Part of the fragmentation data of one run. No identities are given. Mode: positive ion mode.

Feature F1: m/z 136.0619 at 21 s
m=92.0257;h=1461 m=93.0436;h=773 m=94.0412;h=599 m=107.0496;h=446 m=109.0518;h=815 m=110.0352;h=1105 m=119.0355;h=10000 m=120.0376;h=716 m=121.0398;h=573 m=136.0619;h=6021

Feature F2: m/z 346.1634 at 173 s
m=70.0671;h=778 m=72.0836;h=605 m=84.0825;h=884 m=86.0949;h=595 m=110.0720;h=1190 m=119.0482;h=651 m=129.0990;h=676 m=130.0631;h=666 m=136.0758;h=2170 m=147.1108;h=788 m=159.0930;h=676 m=168.0836;h=626 m=170.0580;h=742 m=184.0778;h=925 m=185.0833;h=1647 m=186.0900;h=1896 m=246.1134;h=1987 m=284.1243;h=2115 m=285.1367;h=10000 m=286.1408;h=2389 m=287.1381;h=574 m=346.1639;h=8223

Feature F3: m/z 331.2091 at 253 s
m=120.0800;h=602 m=159.0899;h=336 m=161.0939;h=362 m=255.1166;h=310 m=271.0598;h=380 m=293.0894;h=417 m=329.1942;h=1780 m=331.2093;h=10000

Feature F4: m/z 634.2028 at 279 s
m=520.2677;h=472 m=534.2175;h=513 m=536.2354;h=10000 m=537.2382;h=3560 m=538.2347;h=868 m=554.2451;h=1080

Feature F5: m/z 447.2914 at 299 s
m=107.0842;h=270 m=147.1136;h=193 m=161.1003;h=200 m=355.2265;h=210 m=386.2682;h=223 m=445.2195;h=233 m=445.2570;h=475 m=447.2919;h=10000

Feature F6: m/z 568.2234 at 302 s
m=355.2657;h=1270 m=393.2114;h=1902 m=394.2110;h=987 m=411.2202;h=4487 m=412.2235;h=1447 m=429.2315;h=4885 m=430.2297;h=1548 m=445.2294;h=955 m=447.2410;h=4265 m=448.2459;h=1255 m=465.2525;h=1635 m=471.3079;h=1736 m=491.1801;h=1388 m=509.1887;h=3362 m=510.1895;h=861 m=527.1969;h=10000 m=527.3324;h=1287 m=528.2012;h=3535 m=529.2014;h=1175 m=543.1924;h=872 m=545.2095;h=5298 m=546.2087;h=1725

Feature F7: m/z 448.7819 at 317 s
m=95.0876;h=521 m=109.1029;h=487 m=121.1019;h=453 m=133.1007;h=688 m=145.1025;h=782 m=147.1155;h=920 m=159.1160;h=1538 m=161.1315;h=730 m=173.1326;h=485 m=199.1473;h=504 m=337.2533;h=673 m=355.2636;h=2976 m=356.2685;h=561 m=373.2718;h=690 m=411.2209;h=1046 m=412.2231;h=416 m=419.2589;h=519 m=429.2304;h=3613 m=430.2334;h=791 m=445.2296;h=698 m=446.2758;h=734 m=447.2415;h=10000

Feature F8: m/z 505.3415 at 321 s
m=109.1013;h=4707 m=121.1022;h=4743 m=133.1014;h=4852 m=145.1017;h=4816 m=147.1170;h=4964 m=149.1346;h=3934 m=159.1168;h=7538 m=161.1315;h=5257 m=171.1147;h=6360 m=175.1463;h=10000 m=187.1463;h=5807 m=189.1655;h=8749 m=199.1495;h=4154 m=201.1639;h=8124 m=221.1550;h=4082 m=233.1567;h=6510 m=245.1554;h=5698 m=429.2266;h=5112 m=447.2386;h=5184 m=451.3204;h=4118 m=465.2533;h=4816 m=503.3236;h=9631

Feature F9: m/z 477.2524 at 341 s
m=413.2349;h=1420 m=431.2471;h=3689 m=432.2530;h=1003 m=449.2565;h=10000 m=450.2609;h=2568 m=451.2630;h=548

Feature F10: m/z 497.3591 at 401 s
m=107.0852;h=571 m=121.1032;h=424 m=149.1312;h=651 m=175.1457;h=409 m=201.1670;h=520 m=231.1743;h=505 m=245.1882;h=394 m=359.8713;h=505 m=495.3107;h=6675 m=497.3613;h=10000

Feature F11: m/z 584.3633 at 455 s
m=513.2831;h=523 m=531.3013;h=1085 m=543.3390;h=737 m=549.3164;h=842 m=559.2916;h=1038 m=561.3456;h=10000 m=562.3510;h=2969 m=563.3475;h=719 m=579.3555;h=3113 m=580.3598;h=1155

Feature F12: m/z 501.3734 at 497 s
m=499.3361;h=1382 m=501.3754;h=10000

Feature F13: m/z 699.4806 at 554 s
m=117.0914;h=525 m=699.4775;h=10000

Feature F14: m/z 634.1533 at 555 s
m=73.0485;h=677 m=223.0621;h=1579 m=225.0614;h=1429 m=226.0599;h=694 m=227.0452;h=660 m=285.0083;h=1095 m=286.0083;h=1044 m=287.0137;h=894 m=299.0617;h=1429 m=301.0590;h=1454 m=302.0616;h=852 m=356.0688;h=1629 m=357.0662;h=3585 m=358.0650;h=2081 m=359.0612;h=735 m=361.0270;h=702 m=372.0992;h=677 m=373.0976;h=977 m=375.0868;h=777 m=631.4097;h=1237 m=634.1529;h=10000

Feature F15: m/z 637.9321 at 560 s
m=87.0455;h=6792 m=158.9644;h=1887 m=261.1680;h=2100 m=322.8705;h=2240 m=635.0756;h=1981 m=635.1495;h=10000

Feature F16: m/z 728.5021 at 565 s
m=117.0910;h=1142 m=389.2581;h=511 m=447.2883;h=477 m=679.4626;h=455 m=726.1730;h=437 m=726.4893;h=557 m=728.5009;h=10000

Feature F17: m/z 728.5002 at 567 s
m=117.0914;h=923 m=175.1348;h=477 m=233.1738;h=399 m=372.2389;h=493 m=389.2536;h=430 m=563.3734;h=483 m=679.4672;h=414 m=725.5059;h=782 m=726.1685;h=409 m=728.4981;h=10000

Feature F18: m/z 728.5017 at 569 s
m=505.3396;h=866 m=725.8377;h=847 m=726.1676;h=491 m=728.4965;h=10000

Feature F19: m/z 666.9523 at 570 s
m=87.0455;h=10000 m=203.1275;h=2947 m=599.4297;h=2314 m=646.4338;h=2148 m=646.9347;h=2286

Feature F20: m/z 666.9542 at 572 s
m=87.0462;h=10000 m=203.1287;h=2074 m=646.9385;h=1926 m=665.4375;h=2025

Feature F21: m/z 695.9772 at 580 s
m=87.0455;h=10000 m=203.1276;h=3245 m=233.1734;h=1582 m=417.2408;h=1542 m=582.7227;h=1825 m=675.4446;h=2292 m=693.4576;h=1603 m=693.5013;h=1907

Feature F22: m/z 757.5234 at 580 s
m=117.0906;h=461 m=157.1203;h=276 m=313.1978;h=385 m=389.2442;h=331 m=447.2961;h=454 m=505.3291;h=516 m=563.3745;h=392 m=679.4645;h=429 m=757.5222;h=10000

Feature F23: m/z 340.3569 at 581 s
m=88.0771;h=1382 m=340.3578;h=10000

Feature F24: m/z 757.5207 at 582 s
m=117.0911;h=592 m=186.1235;h=547 m=447.2913;h=795 m=505.3337;h=381 m=757.5190;h=10000

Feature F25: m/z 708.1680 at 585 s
m=285.0077;h=1218 m=300.0638;h=869 m=355.0656;h=1039 m=357.0712;h=1671 m=358.0613;h=822 m=705.4739;h=991 m=706.4492;h=727 m=708.1698;h=10000

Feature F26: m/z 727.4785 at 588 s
m=81.0310;h=426 m=87.0446;h=1598 m=200.1255;h=631 m=399.2368;h=436 m=417.2548;h=381 m=704.4755;h=486 m=704.9836;h=451 m=725.8343;h=536 m=727.4752;h=10000

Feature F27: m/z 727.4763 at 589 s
m=87.0452;h=2839 m=203.1297;h=355 m=704.4665;h=432 m=727.4723;h=10000

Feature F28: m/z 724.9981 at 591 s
m=87.0458;h=10000 m=203.1278;h=2156

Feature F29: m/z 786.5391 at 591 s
m=115.0778;h=471 m=117.0911;h=980 m=157.1035;h=233 m=175.1319;h=337 m=186.1211;h=224 m=233.1741;h=255 m=234.1776;h=230 m=257.0362;h=227 m=331.2096;h=295 m=389.2493;h=463 m=447.2915;h=735 m=505.3326;h=486 m=506.3378;h=261 m=563.3721;h=258 m=621.4130;h=500 m=737.5132;h=328 m=786.5395;h=10000

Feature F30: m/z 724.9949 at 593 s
m=87.0457;h=10000 m=704.4793;h=2603

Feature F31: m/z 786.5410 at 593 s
m=117.0918;h=588 m=175.1331;h=480 m=186.1228;h=399 m=226.9559;h=259 m=233.1746;h=381 m=389.2499;h=300 m=447.2909;h=509 m=448.2953;h=221 m=505.3282;h=801 m=563.3815;h=280 m=564.3819;h=285 m=621.4171;h=498 m=737.4944;h=282 m=783.5469;h=245 m=783.8716;h=253 m=786.5423;h=10000

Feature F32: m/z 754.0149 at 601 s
m=87.0452;h=10000 m=145.0837;h=1047 m=203.1258;h=1342 m=261.1682;h=1379 m=733.4962;h=1328

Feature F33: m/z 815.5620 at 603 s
m=81.0321;h=194 m=117.0917;h=696 m=157.1053;h=333 m=175.1313;h=393 m=186.1244;h=572 m=215.1451;h=341 m=233.1763;h=493 m=331.2114;h=191 m=389.2497;h=393 m=447.2900;h=676 m=448.2932;h=224 m=505.3310;h=580 m=563.3773;h=681 m=621.4152;h=472 m=679.4630;h=343 m=680.4631;h=226 m=737.5228;h=306 m=795.5389;h=239 m=815.5618;h=10000

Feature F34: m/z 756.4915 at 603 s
m=87.0451;h=2334 m=200.1209;h=419 m=203.1267;h=692 m=341.1954;h=410 m=417.2487;h=348 m=533.3290;h=460 m=649.4121;h=580 m=754.5668;h=643 m=756.4945;h=10000

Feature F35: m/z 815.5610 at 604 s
m=99.0807;h=230 m=117.0916;h=529 m=157.1048;h=286 m=175.1340;h=279 m=186.1248;h=255 m=215.1468;h=304 m=233.1732;h=239 m=284.8195;h=197 m=331.2082;h=386 m=389.2520;h=567 m=447.2900;h=371 m=503.3176;h=188 m=505.3382;h=453 m=563.3784;h=665 m=564.3726;h=221 m=621.4183;h=259 m=622.4435;h=237 m=679.4565;h=460 m=680.4672;h=308 m=737.4975;h=359 m=795.5475;h=255 m=815.5601;h=10000

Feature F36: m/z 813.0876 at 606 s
m=81.0320;h=3557 m=115.0762;h=3979 m=117.0922;h=9541 m=157.1231;h=7148 m=175.1321;h=6230 m=186.1258;h=7358 m=215.1423;h=3662 m=233.1784;h=7183 m=313.2018;h=3628 m=389.2507;h=10000 m=447.2949;h=6763 m=448.2917;h=3203 m=503.3197;h=3135 m=505.3389;h=4753 m=506.3437;h=3064 m=563.3770;h=5811 m=564.3834;h=4402 m=621.4138;h=7041 m=677.4493;h=3733 m=679.4677;h=7075 m=737.4941;h=4402 m=795.5435;h=3872

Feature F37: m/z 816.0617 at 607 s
m=117.0916;h=625 m=157.1215;h=279 m=175.1318;h=519 m=186.1267;h=473 m=233.1718;h=300 m=313.1980;h=358 m=331.2068;h=413 m=389.2621;h=294 m=447.2890;h=761 m=448.2960;h=237 m=505.3352;h=767 m=563.3724;h=667 m=564.3799;h=261 m=621.4209;h=665 m=679.4577;h=343 m=737.5007;h=537 m=814.5556;h=1032 m=816.0646;h=10000

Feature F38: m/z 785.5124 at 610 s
m=87.0447;h=1354 m=90.9808;h=338 m=200.1212;h=321 m=203.1266;h=566 m=204.1312;h=288 m=229.1430;h=255 m=255.1553;h=275 m=261.1725;h=294 m=475.2874;h=275 m=762.5087;h=308 m=785.5150;h=10000

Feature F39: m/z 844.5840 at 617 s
m=87.0463;h=237 m=117.0921;h=795 m=118.0944;h=239 m=157.1048;h=388 m=175.1333;h=315 m=186.1225;h=655 m=215.1469;h=291 m=313.2022;h=271 m=389.2479;h=508 m=447.2920;h=844 m=448.2942;h=241 m=505.3398;h=807 m=563.3777;h=376 m=564.3738;h=273 m=621.4231;h=884 m=622.4197;h=231 m=679.4621;h=721 m=737.5015;h=605 m=795.5554;h=277 m=841.5745;h=227 m=842.6094;h=291 m=844.5845;h=10000

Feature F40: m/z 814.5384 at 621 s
m=87.0455;h=1779 m=99.0801;h=307 m=145.0852;h=257 m=200.1190;h=362 m=203.1271;h=674 m=226.9438;h=248 m=261.1711;h=327 m=591.3594;h=222 m=814.5357;h=10000

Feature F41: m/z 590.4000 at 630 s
m=158.9645;h=836 m=175.1377;h=384 m=216.9209;h=591 m=390.2555;h=349 m=447.2914;h=828 m=505.3430;h=513 m=587.5489;h=2561 m=588.3942;h=715 m=588.5566;h=1009 m=590.4014;h=10000

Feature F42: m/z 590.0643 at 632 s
m=90.9793;h=515 m=216.9215;h=415 m=218.9222;h=358 m=409.2700;h=402 m=447.2954;h=716 m=505.3376;h=467 m=563.3759;h=367 m=587.4101;h=550 m=587.5519;h=1667 m=588.3987;h=616 m=588.5590;h=1174 m=590.0668;h=10000

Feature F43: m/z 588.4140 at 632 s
m=158.9643;h=10000 m=216.9252;h=9697 m=563.3671;h=7424

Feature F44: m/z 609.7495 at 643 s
m=90.9780;h=418 m=117.0896;h=468 m=175.1325;h=281 m=186.1235;h=200 m=200.9558;h=242 m=233.1735;h=266 m=331.2137;h=326 m=351.2237;h=281 m=389.2501;h=389 m=409.2667;h=313 m=438.2870;h=387 m=447.2884;h=742 m=467.3139;h=436 m=505.3366;h=505 m=525.3559;h=213 m=563.3748;h=321 m=609.7500;h=10000

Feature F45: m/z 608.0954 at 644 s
m=117.0918;h=4087 m=175.1332;h=3943 m=184.8859;h=4761 m=265.9660;h=3750 m=331.2142;h=5576 m=351.2206;h=4326 m=371.2493;h=6924 m=389.2521;h=6250 m=409.2680;h=6440 m=438.2828;h=4614 m=447.2925;h=10000 m=448.2929;h=5479 m=467.3063;h=4087 m=467.8187;h=7163 m=496.3289;h=4087 m=505.3310;h=7114 m=563.3748;h=6011 m=605.3912;h=4375 m=605.4247;h=5337

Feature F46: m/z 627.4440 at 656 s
m=90.9771;h=10000 m=117.0909;h=3623 m=158.9630;h=6309 m=175.1357;h=3860 m=216.9226;h=7988 m=226.9527;h=7217 m=233.1736;h=5938 m=331.2088;h=4531 m=371.2382;h=3757 m=389.2513;h=6240 m=409.2678;h=5000 m=438.2841;h=3289 m=447.2861;h=5503 m=448.2971;h=5337 m=467.3055;h=6646 m=496.3322;h=6743 m=505.3291;h=9331 m=506.3369;h=3254 m=563.3755;h=8086 m=621.4286;h=6611 m=625.3134;h=3289 m=625.4068;h=3188

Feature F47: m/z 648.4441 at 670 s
m=115.0771;h=305 m=157.1004;h=292 m=216.9234;h=390 m=226.9482;h=946 m=342.2221;h=286 m=380.2378;h=295 m=389.2496;h=302 m=409.2736;h=547 m=438.2890;h=626 m=447.2917;h=421 m=467.3133;h=412 m=467.8114;h=453 m=496.3301;h=657 m=505.3357;h=559 m=525.3486;h=421 m=563.3818;h=324 m=564.3751;h=311 m=621.4102;h=383 m=629.0965;h=346 m=646.4293;h=383 m=646.9404;h=390 m=648.4427;h=10000

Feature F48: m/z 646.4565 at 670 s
m=90.9769;h=3916 m=117.0904;h=9629 m=175.1325;h=4517 m=186.1241;h=4653 m=216.9167;h=6865 m=226.9489;h=5439 m=380.2476;h=4009 m=429.2742;h=3503 m=438.2888;h=4377 m=447.2905;h=8662 m=496.3328;h=4563 m=496.8272;h=4470 m=505.3306;h=10000 m=563.3728;h=4009 m=621.4168;h=6406 m=622.4171;h=3640

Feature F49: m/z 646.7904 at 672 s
m=107.9667;h=2964 m=117.0913;h=3320 m=158.9646;h=6641 m=175.0368;h=4644 m=226.9497;h=7715 m=331.2063;h=6680 m=343.2237;h=2893 m=371.2336;h=2930 m=380.2448;h=3464 m=380.7484;h=3179 m=389.2517;h=8931 m=409.2678;h=9858 m=409.7696;h=4321 m=429.2956;h=4143 m=447.2986;h=8037 m=467.3115;h=3572 m=505.3363;h=10000 m=506.3212;h=3643 m=525.8619;h=3320 m=563.3753;h=9248 m=621.4136;h=6572 m=622.4167;h=3250

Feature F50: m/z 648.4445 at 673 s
m=90.9767;h=235 m=117.0929;h=382 m=175.1313;h=268 m=226.9519;h=361 m=233.1751;h=204 m=351.2309;h=186 m=371.2354;h=273 m=380.2469;h=342 m=389.2531;h=365 m=409.2678;h=368 m=438.2872;h=329 m=438.7924;h=236 m=447.2907;h=395 m=496.3255;h=269 m=505.3354;h=258 m=506.3313;h=201 m=525.3548;h=193 m=563.3813;h=355 m=621.4224;h=447 m=646.4339;h=200 m=646.9384;h=278 m=648.4437;h=10000

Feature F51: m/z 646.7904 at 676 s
m=117.0917;h=5630 m=158.9662;h=4102 m=175.1319;h=3054 m=186.1249;h=2485 m=233.1735;h=2769 m=351.2259;h=3997 m=380.2494;h=4612 m=389.2526;h=7080 m=409.2716;h=2485 m=409.7657;h=3667 m=438.2925;h=5283 m=438.7914;h=3174 m=447.2939;h=10000 m=448.2943;h=4072 m=467.3086;h=4460 m=496.3341;h=5347 m=505.3372;h=7261 m=506.3374;h=3457 m=525.3553;h=3682 m=563.3735;h=7217 m=621.4238;h=5718 m=622.4163;h=3428

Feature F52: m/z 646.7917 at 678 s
m=117.0916;h=6167 m=158.9645;h=3542 m=175.1324;h=3831 m=226.9500;h=2932 m=313.2008;h=5137 m=371.2396;h=3267 m=380.2407;h=4006 m=389.2524;h=4834 m=409.2680;h=8130 m=438.2869;h=5327 m=438.7939;h=4268 m=447.2919;h=10000 m=467.3083;h=3528 m=467.8089;h=3860 m=496.3327;h=2874 m=496.8293;h=3208 m=505.3357;h=7593 m=525.3518;h=3542 m=554.3790;h=3032 m=563.3770;h=7124 m=621.4189;h=8706 m=622.4180;h=3076

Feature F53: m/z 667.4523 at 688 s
m=87.0447;h=424 m=90.9773;h=428 m=117.0902;h=279 m=157.1211;h=224 m=158.9646;h=1011 m=175.1322;h=279 m=226.9503;h=1514 m=351.2193;h=241 m=380.2479;h=330 m=389.2457;h=558 m=409.2670;h=277 m=438.2889;h=778 m=438.7980;h=419 m=447.2920;h=804 m=467.3140;h=476 m=467.8141;h=270 m=505.3336;h=356 m=554.3739;h=279 m=563.3782;h=378 m=621.4161;h=380 m=648.4443;h=315 m=667.4554;h=10000

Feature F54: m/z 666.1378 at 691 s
m=87.0462;h=2603 m=117.0917;h=2627 m=158.9642;h=5933 m=175.1317;h=1348 m=226.9505;h=10000 m=331.2076;h=1417 m=342.2224;h=1475 m=351.2255;h=1901 m=380.2436;h=4321 m=380.7494;h=1589 m=389.2433;h=2603 m=409.2682;h=1786 m=409.7677;h=1993 m=438.2910;h=4194 m=438.7877;h=2281 m=447.2936;h=5796 m=467.3085;h=4067 m=496.3305;h=2477 m=505.3370;h=3962 m=525.8557;h=1752 m=563.3795;h=3135 m=621.4213;h=3745

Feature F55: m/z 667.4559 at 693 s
m=87.0450;h=357 m=117.0895;h=232 m=157.1051;h=306 m=158.9640;h=442 m=186.1228;h=240 m=226.9508;h=879 m=313.1979;h=311 m=331.2063;h=197 m=380.2474;h=354 m=389.2491;h=356 m=409.2699;h=364 m=409.7681;h=259 m=438.2875;h=468 m=447.2916;h=486 m=467.3107;h=391 m=467.8127;h=386 m=496.3285;h=538 m=496.8320;h=290 m=505.3307;h=454 m=563.3749;h=577 m=621.4164;h=627 m=667.4551;h=10000

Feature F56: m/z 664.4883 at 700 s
m=117.0909;h=4385 m=158.9641;h=4553 m=175.1324;h=4568 m=186.1254;h=6646 m=226.9505;h=10000 m=313.2004;h=3066 m=351.2220;h=2988 m=380.2474;h=4460 m=389.2468;h=8423 m=409.2672;h=4644 m=409.7707;h=3066 m=438.2901;h=5342 m=447.2950;h=5752 m=467.3114;h=5312 m=467.8085;h=3491 m=496.3297;h=4810 m=505.3348;h=4841 m=525.3561;h=4021 m=554.3721;h=4053 m=563.3798;h=7617 m=564.3839;h=2944 m=621.4196;h=6313

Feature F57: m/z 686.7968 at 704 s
m=87.0448;h=598 m=117.0927;h=324 m=158.9638;h=858 m=216.9228;h=417 m=226.9524;h=1123 m=438.2823;h=480 m=447.2945;h=534 m=496.3272;h=467 m=554.8750;h=332 m=563.3767;h=320 m=667.4643;h=1165 m=667.7859;h=2524 m=668.1240;h=492 m=668.4667;h=433 m=679.4647;h=623 m=686.7985;h=10000

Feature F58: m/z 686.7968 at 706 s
m=87.0458;h=864 m=107.9700;h=407 m=158.9644;h=1166 m=175.1350;h=581 m=203.1272;h=440 m=226.9482;h=838 m=313.1999;h=353 m=389.2420;h=507 m=417.2406;h=448 m=438.2839;h=560 m=438.8145;h=382 m=467.3041;h=465 m=505.3324;h=415 m=563.3643;h=386 m=612.4117;h=440 m=621.4131;h=440 m=667.4609;h=976 m=667.7825;h=1374 m=668.1225;h=681 m=679.4553;h=772 m=684.4626;h=361 m=686.7986;h=10000

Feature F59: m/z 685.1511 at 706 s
m=87.0459;h=3806 m=117.0919;h=4248 m=186.1250;h=3850 m=203.1297;h=5488 m=216.9188;h=3850 m=226.9515;h=10000 m=244.1671;h=4160 m=380.2436;h=3496 m=389.2488;h=6060 m=409.2653;h=7656 m=438.2915;h=7920 m=447.2932;h=7344 m=467.3100;h=5708 m=621.4195;h=4734 m=667.4582;h=7700 m=670.7678;h=3806 m=671.1267;h=5664 m=679.4585;h=3408 m=683.4451;h=3982

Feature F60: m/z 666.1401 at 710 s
m=90.9770;h=2026 m=117.0909;h=1130 m=158.9645;h=5547 m=226.9502;h=10000 m=313.2020;h=965 m=380.2502;h=956 m=389.2526;h=1261 m=409.2696;h=852 m=447.2915;h=791 m=448.2960;h=800 m=467.3161;h=1096 m=505.3422;h=756 m=525.8497;h=696 m=621.4199;h=782 m=663.4487;h=1157

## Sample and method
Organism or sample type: Mus musculus
Acquired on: maXis
Study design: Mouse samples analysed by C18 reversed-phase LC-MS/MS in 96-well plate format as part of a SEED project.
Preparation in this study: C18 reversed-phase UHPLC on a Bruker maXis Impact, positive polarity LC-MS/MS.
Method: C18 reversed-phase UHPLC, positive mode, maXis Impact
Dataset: SEED - select analysis files
